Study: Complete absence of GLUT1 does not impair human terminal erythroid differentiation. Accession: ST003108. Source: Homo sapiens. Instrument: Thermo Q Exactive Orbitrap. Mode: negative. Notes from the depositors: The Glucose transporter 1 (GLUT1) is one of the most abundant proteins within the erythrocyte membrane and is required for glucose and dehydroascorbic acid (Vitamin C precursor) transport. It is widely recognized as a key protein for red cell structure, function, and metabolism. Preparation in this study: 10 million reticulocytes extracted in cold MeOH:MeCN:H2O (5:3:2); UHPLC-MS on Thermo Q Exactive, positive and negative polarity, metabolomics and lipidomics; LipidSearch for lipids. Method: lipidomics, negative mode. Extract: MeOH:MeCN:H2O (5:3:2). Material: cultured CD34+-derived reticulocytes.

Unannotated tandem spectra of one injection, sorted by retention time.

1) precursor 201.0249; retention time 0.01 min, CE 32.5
peak 59.0123 / 999, peak 157.0346 / 84, peak 158.8923 / 61
peak 201.0247 / 144

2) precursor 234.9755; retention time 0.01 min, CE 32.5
peak 59.0123 / 999, peak 207.9516 / 70

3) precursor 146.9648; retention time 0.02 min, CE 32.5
peak 61.9869 / 999

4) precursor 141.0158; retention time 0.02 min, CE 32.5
peak 59.0123 / 999

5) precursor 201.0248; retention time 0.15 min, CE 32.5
peak 59.0123 / 999, peak 157.0342 / 77, peak 158.8920 / 61
peak 201.0244 / 154

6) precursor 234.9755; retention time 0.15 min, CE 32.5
peak 59.0124 / 999, peak 207.9521 / 79

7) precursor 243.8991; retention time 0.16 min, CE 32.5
peak 61.9869 / 999, peak 197.9060 / 249, peak 243.8994 / 144

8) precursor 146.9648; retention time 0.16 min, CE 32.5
peak 61.9869 / 999

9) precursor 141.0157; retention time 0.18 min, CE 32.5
peak 59.0123 / 999

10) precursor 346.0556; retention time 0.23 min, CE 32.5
peak 78.9575 / 999, peak 96.9682 / 336, peak 134.0459 / 113
peak 150.9791 / 41, peak 346.0557 / 189

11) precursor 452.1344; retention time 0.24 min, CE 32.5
peak 92.9261 / 804, peak 128.0343 / 434, peak 143.0448 / 892
peak 247.9225 / 328, peak 271.2836 / 349, peak 306.0775 / 999

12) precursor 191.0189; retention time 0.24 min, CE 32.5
peak 57.0330 / 50, peak 59.0123 / 68, peak 85.0280 / 509
peak 87.0072 / 500, peak 92.9265 / 227, peak 93.0330 / 67
peak 101.0232 / 49, peak 111.0073 / 999, peak 127.0384 / 68
peak 129.0178 / 77, peak 133.0322 / 81, peak 173.0445 / 48
peak 191.0193 / 137

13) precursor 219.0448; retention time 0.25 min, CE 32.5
peak 59.0124 / 105, peak 71.0121 / 81, peak 78.9576 / 134
peak 89.0227 / 69, peak 89.9266 / 63, peak 92.9267 / 372
peak 101.0229 / 163, peak 149.9419 / 66, peak 181.0706 / 999
peak 219.0460 / 140

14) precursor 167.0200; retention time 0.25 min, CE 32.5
peak 69.0079 / 40, peak 92.9265 / 384, peak 96.0189 / 106
peak 124.0139 / 671, peak 167.0200 / 999

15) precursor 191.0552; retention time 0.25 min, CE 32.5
peak 57.0332 / 24, peak 59.0123 / 45, peak 85.0280 / 200
peak 87.0073 / 163, peak 87.8774 / 25, peak 92.9265 / 549
peak 104.0432 / 24, peak 108.9005 / 52, peak 111.0072 / 268
peak 111.0440 / 32, peak 116.9710 / 33, peak 127.0385 / 53
peak 133.0324 / 31, peak 191.0552 / 999

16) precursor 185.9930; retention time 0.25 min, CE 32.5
peak 128.0340 / 999

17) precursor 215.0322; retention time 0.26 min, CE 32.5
peak 59.0123 / 437, peak 71.0124 / 583, peak 89.0230 / 646
peak 92.1008 / 419, peak 94.9236 / 999, peak 96.9207 / 762
peak 151.1446 / 371, peak 189.9026 / 365, peak 215.0329 / 524

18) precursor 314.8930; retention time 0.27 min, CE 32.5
peak 92.9265 / 999, peak 116.9711 / 47, peak 150.8854 / 56

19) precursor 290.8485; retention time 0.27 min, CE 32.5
peak 92.9265 / 999, peak 150.8854 / 64

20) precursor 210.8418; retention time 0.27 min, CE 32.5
peak 92.9265 / 872, peak 94.9236 / 999, peak 129.0541 / 53

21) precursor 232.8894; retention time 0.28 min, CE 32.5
peak 92.9265 / 999

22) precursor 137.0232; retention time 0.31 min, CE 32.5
peak 78.9575 / 401, peak 93.0331 / 999, peak 137.0232 / 307

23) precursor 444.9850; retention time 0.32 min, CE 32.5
peak 59.0123 / 66, peak 116.9711 / 999, peak 141.0156 / 154
peak 198.9744 / 42

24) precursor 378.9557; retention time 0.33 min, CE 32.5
peak 59.0124 / 81, peak 92.9267 / 97, peak 116.9711 / 999
peak 141.0160 / 109

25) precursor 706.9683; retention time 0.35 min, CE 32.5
peak 59.0123 / 128, peak 60.9264 / 104, peak 116.9711 / 999
peak 141.0158 / 215, peak 198.8920 / 168, peak 237.7508 / 129
peak 280.8954 / 174, peak 280.9766 / 153, peak 310.0430 / 124
peak 329.6963 / 130, peak 357.7644 / 152

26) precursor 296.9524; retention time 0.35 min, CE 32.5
peak 59.0123 / 158, peak 78.9575 / 187, peak 92.1015 / 130
peak 92.9265 / 767, peak 94.9235 / 179, peak 96.9207 / 109
peak 116.9711 / 999, peak 235.1690 / 65

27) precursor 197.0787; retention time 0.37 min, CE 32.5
peak 59.0123 / 305, peak 96.9678 / 50, peak 115.0751 / 999

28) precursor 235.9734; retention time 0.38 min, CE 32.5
peak 59.0124 / 999, peak 154.0109 / 85, peak 154.0613 / 81
peak 191.9825 / 94

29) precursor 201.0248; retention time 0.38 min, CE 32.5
peak 59.0123 / 999, peak 78.9575 / 507, peak 118.9681 / 317
peak 157.0347 / 63, peak 201.0244 / 105

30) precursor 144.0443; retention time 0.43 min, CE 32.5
peak 61.9868 / 186, peak 112.0653 / 9, peak 144.0443 / 999

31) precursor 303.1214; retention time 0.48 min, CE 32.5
peak 59.0124 / 202, peak 67.0435 / 47, peak 92.1017 / 56
peak 221.1176 / 870, peak 243.0999 / 999, peak 283.0699 / 60

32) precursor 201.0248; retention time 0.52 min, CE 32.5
peak 59.0123 / 999, peak 78.9574 / 73, peak 157.0343 / 58
peak 158.8919 / 44, peak 159.0142 / 41, peak 201.0246 / 183

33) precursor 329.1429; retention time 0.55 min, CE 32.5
peak 79.9558 / 359, peak 299.1322 / 126, peak 319.2632 / 52
peak 329.1433 / 999

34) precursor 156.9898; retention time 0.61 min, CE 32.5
peak 59.0123 / 999, peak 96.9681 / 85

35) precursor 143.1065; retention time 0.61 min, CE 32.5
peak 57.0329 / 17, peak 59.0124 / 154, peak 61.0165 / 145
peak 61.0193 / 22, peak 71.0122 / 14, peak 71.0487 / 20
peak 83.0490 / 17, peak 85.0028 / 244, peak 85.0275 / 16
peak 99.0800 / 36, peak 100.9318 / 15, peak 115.9192 / 75
peak 125.0593 / 28, peak 143.1065 / 999

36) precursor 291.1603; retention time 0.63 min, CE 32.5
peak 59.0124 / 480, peak 191.1433 / 191, peak 263.1648 / 488
peak 291.1606 / 999

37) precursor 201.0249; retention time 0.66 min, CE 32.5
peak 59.0123 / 999, peak 157.0346 / 84, peak 201.0246 / 152

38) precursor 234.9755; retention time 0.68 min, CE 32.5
peak 59.0123 / 999, peak 207.9520 / 62

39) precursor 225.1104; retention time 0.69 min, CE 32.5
peak 59.0124 / 174, peak 143.1065 / 999

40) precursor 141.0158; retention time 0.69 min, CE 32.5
peak 59.0123 / 999

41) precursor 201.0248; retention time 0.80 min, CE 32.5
peak 59.0123 / 999, peak 157.0346 / 77, peak 201.0247 / 137

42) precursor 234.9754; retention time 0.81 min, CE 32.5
peak 59.0124 / 999, peak 207.9512 / 71

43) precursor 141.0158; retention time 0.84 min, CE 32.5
peak 59.0123 / 999

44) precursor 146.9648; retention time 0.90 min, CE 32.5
peak 61.9868 / 999

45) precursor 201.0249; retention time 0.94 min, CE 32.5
peak 59.0124 / 999, peak 157.0345 / 82, peak 201.0250 / 139

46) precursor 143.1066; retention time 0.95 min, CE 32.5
peak 59.0123 / 20, peak 61.0165 / 11, peak 71.0486 / 6
peak 85.0029 / 77, peak 99.0802 / 11, peak 115.9195 / 19
peak 125.0596 / 5, peak 143.1065 / 999

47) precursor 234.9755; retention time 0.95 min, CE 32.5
peak 59.0124 / 999, peak 207.9514 / 71

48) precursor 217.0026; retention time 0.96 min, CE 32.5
peak 59.0124 / 999, peak 173.0964 / 235, peak 174.9915 / 412
peak 217.0026 / 197

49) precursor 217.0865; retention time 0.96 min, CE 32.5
peak 59.0124 / 478, peak 173.0963 / 168, peak 174.0309 / 27
peak 174.9916 / 178, peak 184.8578 / 20, peak 217.0865 / 999

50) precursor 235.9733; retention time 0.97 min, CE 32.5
peak 59.0124 / 999, peak 177.0911 / 74, peak 191.9837 / 69
peak 192.1148 / 160

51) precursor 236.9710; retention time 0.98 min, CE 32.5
peak 59.0123 / 999, peak 60.0156 / 89, peak 178.0950 / 58
peak 193.1190 / 168, peak 209.9482 / 63, peak 219.0978 / 51

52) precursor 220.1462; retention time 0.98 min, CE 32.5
peak 54.9897 / 8, peak 101.9069 / 10, peak 205.1223 / 101
peak 220.1464 / 999

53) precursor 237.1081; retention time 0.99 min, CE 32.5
peak 59.0124 / 757, peak 60.0157 / 46, peak 178.0941 / 110
peak 193.1192 / 379, peak 219.0981 / 100, peak 237.1088 / 999

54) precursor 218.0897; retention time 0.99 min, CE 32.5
peak 59.0123 / 61, peak 67.9745 / 23, peak 92.0998 / 64
peak 97.9381 / 24, peak 174.0994 / 147, peak 175.9943 / 32
peak 218.0900 / 999

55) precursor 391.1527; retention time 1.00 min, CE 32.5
peak 70.0482 / 74, peak 76.9923 / 75, peak 78.9576 / 164
peak 84.9685 / 82, peak 96.9681 / 648, peak 220.1461 / 237
peak 221.1542 / 999, peak 236.1048 / 970, peak 293.1769 / 205
peak 386.2957 / 111

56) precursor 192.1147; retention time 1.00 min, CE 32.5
peak 59.0123 / 188, peak 60.0504 / 30, peak 82.0439 / 31
peak 123.8741 / 32, peak 163.9336 / 30, peak 177.0905 / 201
peak 185.9832 / 28, peak 192.1149 / 999

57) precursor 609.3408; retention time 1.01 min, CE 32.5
peak 60.0798 / 113, peak 63.9894 / 126, peak 92.0987 / 209
peak 92.1036 / 141, peak 105.0438 / 129, peak 154.8612 / 128
peak 209.9171 / 145, peak 220.1465 / 328, peak 221.1541 / 999
peak 236.1052 / 934, peak 293.1765 / 237, peak 448.7094 / 150

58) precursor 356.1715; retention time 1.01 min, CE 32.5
peak 61.9869 / 999, peak 92.0986 / 120, peak 92.1033 / 116
peak 124.1231 / 100, peak 207.1969 / 118

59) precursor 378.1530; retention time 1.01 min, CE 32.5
peak 61.9869 / 999, peak 63.0952 / 198, peak 94.0977 / 175
peak 220.1473 / 265, peak 221.1544 / 659, peak 229.0744 / 204
peak 236.1048 / 736, peak 330.9386 / 190

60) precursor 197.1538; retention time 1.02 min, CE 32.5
peak 92.0976 / 108, peak 92.1025 / 150, peak 101.0592 / 129
peak 134.1756 / 98, peak 180.8576 / 115, peak 197.1539 / 999

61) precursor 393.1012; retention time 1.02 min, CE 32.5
peak 99.9241 / 999, peak 115.9192 / 265, peak 116.9272 / 568
peak 171.9462 / 560, peak 190.9212 / 158, peak 231.8195 / 176
peak 335.0552 / 173, peak 393.0995 / 478

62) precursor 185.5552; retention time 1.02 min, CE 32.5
peak 59.0123 / 999, peak 78.9577 / 621, peak 96.9679 / 871
peak 97.0644 / 693

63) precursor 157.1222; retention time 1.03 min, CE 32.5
peak 59.0123 / 576, peak 81.0444 / 30, peak 85.0643 / 25
peak 98.9376 / 42, peak 113.0707 / 30, peak 113.0958 / 93
peak 113.9249 / 130, peak 130.0399 / 45, peak 139.0750 / 55
peak 157.1222 / 999

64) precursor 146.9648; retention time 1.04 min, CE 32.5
peak 61.9869 / 999

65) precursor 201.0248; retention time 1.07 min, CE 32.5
peak 59.0124 / 999, peak 157.0346 / 79, peak 201.0248 / 161

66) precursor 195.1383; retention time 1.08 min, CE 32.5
peak 64.9062 / 20, peak 70.9152 / 21, peak 92.1012 / 26
peak 111.0800 / 30, peak 156.9101 / 23, peak 162.8906 / 22
peak 167.1425 / 55, peak 176.8932 / 26, peak 179.1059 / 34
peak 179.8643 / 20, peak 195.1382 / 999

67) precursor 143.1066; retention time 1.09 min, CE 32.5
peak 59.0123 / 19, peak 61.0165 / 22, peak 71.0484 / 6
peak 83.0489 / 11, peak 85.0028 / 105, peak 97.0644 / 9
peak 99.0799 / 15, peak 115.9193 / 28, peak 123.9371 / 6
peak 125.0593 / 6, peak 143.1065 / 999

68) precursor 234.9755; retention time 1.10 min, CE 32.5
peak 59.0124 / 999, peak 207.9516 / 64

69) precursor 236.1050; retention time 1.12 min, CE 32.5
peak 59.0123 / 999, peak 191.9831 / 58, peak 236.1048 / 63

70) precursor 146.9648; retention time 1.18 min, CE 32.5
peak 61.9869 / 999

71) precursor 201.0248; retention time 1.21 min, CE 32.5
peak 59.0123 / 999, peak 157.0345 / 69, peak 201.0248 / 131

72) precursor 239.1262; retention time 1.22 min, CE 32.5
peak 59.0124 / 361, peak 92.0997 / 41, peak 157.1223 / 999
peak 195.1384 / 78, peak 221.0664 / 41, peak 223.0277 / 383

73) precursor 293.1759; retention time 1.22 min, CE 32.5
peak 71.0122 / 122, peak 192.1153 / 136, peak 193.1592 / 108
peak 220.1461 / 487, peak 221.1541 / 999, peak 236.1057 / 670

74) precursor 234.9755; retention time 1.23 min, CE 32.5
peak 59.0123 / 999, peak 148.9378 / 40, peak 207.9520 / 58

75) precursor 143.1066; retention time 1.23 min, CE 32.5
peak 59.0124 / 41, peak 61.0166 / 38, peak 71.0487 / 8
peak 83.0490 / 12, peak 85.0029 / 115, peak 97.0644 / 9
peak 99.0800 / 22, peak 100.9322 / 11, peak 115.9196 / 37
peak 120.8850 / 8, peak 125.0594 / 24, peak 143.1066 / 999

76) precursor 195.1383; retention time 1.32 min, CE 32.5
peak 96.0824 / 55, peak 109.0020 / 63, peak 176.8943 / 113
peak 192.1759 / 65, peak 195.1382 / 999

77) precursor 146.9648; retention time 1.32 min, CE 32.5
peak 61.9869 / 999

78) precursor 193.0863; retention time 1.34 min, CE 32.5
peak 59.0123 / 28, peak 71.9803 / 13, peak 146.8623 / 82
peak 193.0861 / 999

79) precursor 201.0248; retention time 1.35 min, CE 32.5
peak 59.0123 / 999, peak 157.0347 / 83, peak 201.0248 / 160

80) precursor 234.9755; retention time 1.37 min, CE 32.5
peak 59.0123 / 999, peak 207.9512 / 75

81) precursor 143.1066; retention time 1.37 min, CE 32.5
peak 57.9920 / 8, peak 59.0122 / 27, peak 61.0166 / 13
peak 71.0119 / 9, peak 71.0487 / 13, peak 73.0410 / 7
peak 83.0481 / 9, peak 85.0028 / 122, peak 99.0802 / 29
peak 100.9317 / 10, peak 115.9193 / 35, peak 125.0592 / 13
peak 143.1065 / 999

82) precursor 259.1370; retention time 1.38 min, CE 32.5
peak 59.0124 / 999, peak 68.0270 / 196, peak 81.9782 / 167
peak 84.9668 / 200, peak 92.1007 / 240, peak 170.7951 / 225
peak 233.2255 / 263, peak 250.0813 / 190

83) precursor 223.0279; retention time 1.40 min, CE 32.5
peak 59.0122 / 12, peak 74.9893 / 39, peak 84.0221 / 11
peak 92.9999 / 19, peak 109.8728 / 10, peak 149.0083 / 26
peak 166.0626 / 19, peak 195.1380 / 17, peak 206.9965 / 17
peak 223.0278 / 999

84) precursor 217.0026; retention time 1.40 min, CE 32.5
peak 59.0123 / 999, peak 174.9915 / 418, peak 217.0025 / 197

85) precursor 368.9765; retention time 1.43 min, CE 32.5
peak 83.9948 / 124, peak 92.1039 / 186, peak 136.1073 / 144
peak 168.9884 / 999

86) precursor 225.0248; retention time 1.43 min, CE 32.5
peak 74.9890 / 35, peak 92.0984 / 24, peak 94.8661 / 26
peak 149.9464 / 29, peak 185.8397 / 31, peak 206.1377 / 30
peak 225.0246 / 999

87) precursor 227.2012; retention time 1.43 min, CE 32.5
peak 67.0102 / 37, peak 78.0499 / 40, peak 107.0765 / 52
peak 183.0046 / 91, peak 214.8828 / 51, peak 227.2009 / 999

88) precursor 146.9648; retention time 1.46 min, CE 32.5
peak 61.9869 / 999

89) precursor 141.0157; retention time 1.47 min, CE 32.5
peak 59.0123 / 999

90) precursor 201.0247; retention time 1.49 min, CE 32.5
peak 59.0123 / 999, peak 157.0345 / 73, peak 201.0248 / 164

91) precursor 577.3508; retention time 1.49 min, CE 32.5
peak 59.0124 / 49, peak 277.1807 / 258, peak 299.1627 / 999
